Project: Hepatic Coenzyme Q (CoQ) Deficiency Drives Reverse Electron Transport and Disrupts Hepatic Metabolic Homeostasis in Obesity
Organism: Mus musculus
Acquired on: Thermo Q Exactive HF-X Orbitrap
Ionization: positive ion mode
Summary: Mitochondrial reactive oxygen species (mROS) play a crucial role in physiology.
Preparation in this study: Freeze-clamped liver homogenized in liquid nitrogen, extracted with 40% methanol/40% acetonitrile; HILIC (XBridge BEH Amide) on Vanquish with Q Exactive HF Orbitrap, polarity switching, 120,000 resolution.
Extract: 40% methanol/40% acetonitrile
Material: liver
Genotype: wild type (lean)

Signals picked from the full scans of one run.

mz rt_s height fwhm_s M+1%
255.981 369 5.4e4 16 -
131.082 369 5.0e4 5 -
274.975 369 4.5e4 16 -
324.846 369 4.4e4 12 -
120.081 369 3.2e4 16 -
152.100 369 2.7e4 12 -
192.102 369 2.4e4 16 -
195.018 369 2.4e4 17 -
371.228 369 2.2e4 15 -
299.971 369 2.2e4 13 -
92.017 370 8.7e4 6 -
189.001 370 8.1e4 5 -
225.208 370 7.8e4 19 16
212.150 370 7.1e4 16 -
153.991 370 6.0e4 5 -
229.977 370 5.5e4 6 -
311.980 370 2.8e4 5 -
476.307 370 2.7e4 13 -
213.160 370 1.8e4 12 -
420.332 370 1.6e4 13 -
89.060 371 2.2e5 16 -
160.097 371 1.6e5 16 7
152.049 371 1.6e5 6 -
118.087 371 1.4e5 16 -
288.916 371 4.4e4 13 -
297.202 371 4.2e4 12 -
214.954 371 4.1e4 15 -
204.123 371 3.8e4 13 -
213.970 371 2.8e4 12 -
112.023 371 2.5e4 5 -
152.071 371 2.2e4 10 -
128.107 371 2.1e4 17 -
147.992 371 1.7e4 13 -
194.118 373 1.6e5 17 -
158.973 373 1.3e5 20 -
256.965 373 1.2e5 16 -
152.022 373 1.2e5 8 -
177.112 373 1.2e5 15 -
230.045 373 1.0e5 5 -
190.130 373 8.0e4 5 -
235.025 373 7.7e4 5 -
192.015 373 7.4e4 7 -
296.957 373 6.9e4 15 -
252.027 373 6.3e4 5 -
323.958 373 5.2e4 5 -
240.181 373 4.9e4 8 -
325.956 373 4.8e4 5 -
212.035 373 4.3e4 5 -
253.176 373 4.2e4 8 -
222.113 373 3.1e4 13 -
140.999 373 2.8e4 16 -
191.155 373 2.7e4 15 -
237.024 373 2.6e4 5 -
182.026 373 2.4e4 9 -
284.207 373 2.4e4 6 -
97.077 373 2.3e4 16 -
290.914 373 2.2e4 9 -
207.057 373 2.1e4 17 -
242.054 373 2.0e4 13 -
116.107 373 2.0e4 13 -
234.197 373 1.7e4 16 -
125.016 373 1.7e4 16 -
297.991 374 1.6e5 17 -
338.968 374 1.6e5 17 -
204.940 374 1.0e5 12 -
202.922 374 8.8e4 11 -
145.979 374 6.9e4 16 -
256.070 374 6.3e4 13 -
162.969 374 6.0e4 21 -
250.892 374 6.0e4 16 -
286.918 374 5.1e4 13 -
202.180 374 4.8e4 15 -
96.958 374 4.7e4 13 -
111.092 374 4.6e4 17 -
107.071 374 3.9e4 17 -
362.929 374 3.5e4 12 -
298.953 374 3.5e4 8 -
358.368 374 3.3e4 15 -
378.961 374 3.1e4 15 -
162.993 374 2.6e4 13 -
91.055 374 2.4e4 15 -
222.893 374 2.3e4 9 -
173.021 374 2.0e4 5 -
456.942 374 1.8e4 5 -
171.138 374 1.6e4 15 -
247.058 375 1.8e5 8 -
310.904 375 6.4e4 5 -
122.072 375 5.9e4 9 -
326.935 375 5.4e4 31 -
380.956 375 3.8e4 11 -
102.969 375 3.1e4 19 -
152.949 375 2.8e4 7 -
282.005 375 2.5e4 5 -
89.072 375 1.7e4 17 -
138.993 377 8.3e4 10 -
474.911 377 3.8e4 7 -
291.022 377 3.7e4 6 -
288.993 377 3.0e4 10 -
544.963 377 3.0e4 9 -
266.923 377 2.8e4 8 -
614.956 378 1.4e5 5 -
532.953 378 1.3e5 6 -
386.973 378 1.1e5 7 -
450.949 378 1.1e5 7 -
146.019 378 1.0e5 5 -
466.981 378 9.9e4 7 -
384.977 378 9.5e4 7 -
308.934 378 8.7e4 6 -
242.962 378 8.2e4 9 -
258.044 378 7.1e4 5 -
437.236 378 6.8e4 10 -
390.994 378 6.7e4 5 -
490.942 378 5.8e4 6 -
362.958 378 5.7e4 9 -
280.954 378 5.6e4 12 -
390.937 378 4.7e4 5 -
375.958 378 4.5e4 5 -
221.163 378 4.0e4 10 -
140.991 378 3.0e4 7 -
195.088 378 2.3e4 74 -
144.048 378 2.2e4 11 -
217.047 378 1.7e4 41 -
392.990 379 2.1e5 5 -
496.959 379 1.9e5 5 -
468.976 379 1.7e5 7 -
448.979 379 1.6e5 5 -
414.956 379 1.5e5 5 -
187.991 379 1.4e5 6 -
550.980 379 1.4e5 5 -
269.994 379 1.4e5 5 -
210.957 379 1.4e5 7 -
267.089 379 1.4e5 6 -
301.141 379 1.3e5 7 18
509.949 379 1.2e5 5 -
118.062 379 1.1e5 7 -
578.962 379 1.1e5 5 -
632.983 379 1.1e5 5 -
162.025 379 1.0e5 7 -
458.945 379 9.5e4 5 -
393.298 379 9.1e4 6 -
376.942 379 8.6e4 5 -
351.997 379 8.3e4 5 -
413.267 379 8.0e4 6 -
193.131 379 7.8e4 10 -
335.126 379 7.4e4 7 -
140.068 379 5.2e4 5 -
105.988 379 5.0e4 7 -
638.917 379 4.0e4 5 -
136.074 379 3.9e4 10 -
502.974 379 3.4e4 11 -
472.940 379 3.0e4 5 -
329.007 379 2.0e4 11 -
532.930 379 1.9e4 5 -
241.000 379 1.8e4 27 -
368.946 380 1.0e5 10 -
140.043 380 5.7e4 5 -
247.004 380 5.3e4 10 -
184.972 380 4.3e4 25 -
422.885 380 4.1e4 5 -
492.938 380 3.5e4 6 -
215.126 380 2.7e4 11 -
222.967 380 1.8e4 20 -
168.946 381 1.7e5 27 -
185.959 381 1.6e5 16 -
274.910 381 1.6e5 11 -
321.986 381 1.5e5 5 -
176.128 381 1.3e5 6 -
214.112 381 1.3e5 15 -
256.015 381 1.3e5 5 -
374.011 381 7.4e4 6 -
187.957 381 5.9e4 21 -
318.900 381 5.7e4 9 -
456.014 381 5.4e4 6 -
266.975 381 4.4e4 11 -
281.952 381 4.4e4 12 -
408.939 381 4.1e4 10 -
462.959 381 3.8e4 19 -
392.907 381 3.4e4 16 -
340.882 381 3.4e4 11 -
363.955 381 3.0e4 7 -
263.977 381 3.0e4 33 -
282.950 381 2.2e4 14 -
296.918 381 2.2e4 31 -
292.008 383 1.7e5 7 -
174.012 383 1.2e5 6 -
286.943 383 1.1e5 30 19
279.976 383 1.0e5 6 -
345.948 383 8.6e4 6 -
239.983 383 6.7e4 5 -
252.940 383 6.4e4 16 -
232.972 383 5.9e4 6 -
332.001 383 5.5e4 7 -
212.988 383 4.4e4 5 -
228.016 383 4.0e4 6 -
251.032 383 3.9e4 5 -
397.973 383 3.3e4 5 -
146.165 383 2.8e4 22 -
414.004 383 2.1e4 5 -
162.075 384 2.0e5 6 -
210.005 384 1.6e5 7 -
